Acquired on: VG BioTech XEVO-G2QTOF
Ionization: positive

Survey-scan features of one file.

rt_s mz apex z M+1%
434 433.238 1.8e3 - -
434 415.229 5.5e2 - -
434 171.081 1.8e2 - -
434 416.226 1.6e2 - -
434 415.241 1.3e2 - -
434 233.130 7.5e1 - -
434 153.093 7.1e1 - -
434 287.151 6.3e1 - -
435 415.220 2.8e2 - -
435 107.085 1.2e2 - -
435 397.225 6.3e1 - -
435 397.211 6.1e1 - -
435 305.155 4.4e1 - -
435 273.167 5.3e1 - -
435 303.170 4.2e1 - -
436 197.091 4.6e1 - -
442 436.256 5.0e2 - -
442 143.076 1.3e2 - -
443 265.157 2.0e2 - -
443 211.113 1.9e2 - -
444 69.033 3.4e1 - -
445 195.114 2.4e1 - -
452 95.047 7.1e1 - -
452 197.095 6.0e1 - -
453 479.252 1.9e2 - -
454 498.277 1.7e2 - -
454 497.268 5.8e2 - -
454 205.100 8.4e1 - -
454 247.149 7.8e1 - -
454 123.080 8.0e1 - -
455 267.174 9.7e1 - -
455 479.260 1.5e2 - -
455 171.087 3.3e1 - -
457 480.261 1.0e2 - -
467 452.247 1.6e2 - -
467 171.079 8.2e1 - -
476 123.082 1.2e2 - -
486 450.236 1.1e2 - -
487 171.079 5.1e1 - -
487 449.230 2.6e2 - -
488 450.247 8.3e1 - -
503 353.269 1.1e2 - -
503 109.097 2.1e1 - -
510 60.081 2.8e1 - -
511 124.999 1.3e2 - -
511 518.324 2.1e3 1 31
511 184.073 3.3e3 1 8
512 86.094 1.4e2 - -
512 500.311 1.3e2 - -
512 520.342 1.2e2 - -
513 500.327 5.2e1 - -
513 125.001 1.5e2 - -
544 478.294 3.7e2 - -
544 337.274 8.0e2 - -
547 184.073 5.8e3 1 6
547 520.341 3.7e3 1 34
547 185.079 3.1e2 - -
547 502.333 2.3e2 - -
547 86.096 1.9e2 - -
547 125.000 1.8e2 - -
548 502.326 1.8e2 - -
549 522.343 1.5e2 - -
558 521.348 8.4e1 - -
559 520.337 3.3e2 - -
648 607.253 1.8e3 - -
648 609.264 1.7e2 - -
648 547.230 1.2e2 - -
648 519.242 1.2e2 - -
648 579.259 8.9e1 - -
649 606.247 3.3e2 - -
649 608.251 5.4e2 - -
649 548.234 1.2e2 - -
650 547.250 1.2e2 - -
653 475.205 3.5e1 - -
653 607.264 8.1e2 1 47
653 547.237 2.8e2 - -
653 607.253 1.0e3 1 38
653 606.248 1.8e2 - -
653 548.222 8.3e1 - -
653 519.233 9.2e1 - -
660 637.267 3.2e3 1 33
660 636.258 5.7e2 - -
660 587.235 2.8e2 1 38
660 619.258 1.7e3 1 33
660 500.204 2.5e1 - -
661 559.233 1.3e3 1 42
661 549.247 2.7e2 - -
661 577.250 8.4e1 - -
661 444.187 3.5e1 - -
662 531.243 3.0e2 - -
665 561.251 3.0e3 1 30
665 475.212 4.6e2 - -
665 589.250 1.3e2 - -
665 487.209 1.2e2 - -
666 621.273 1.8e4 1 41
666 533.255 1.1e3 - -
666 593.276 5.2e2 - -
672 593.276 1.8e4 1 41
672 533.253 2.3e3 1 43
672 592.268 2.8e2 - -
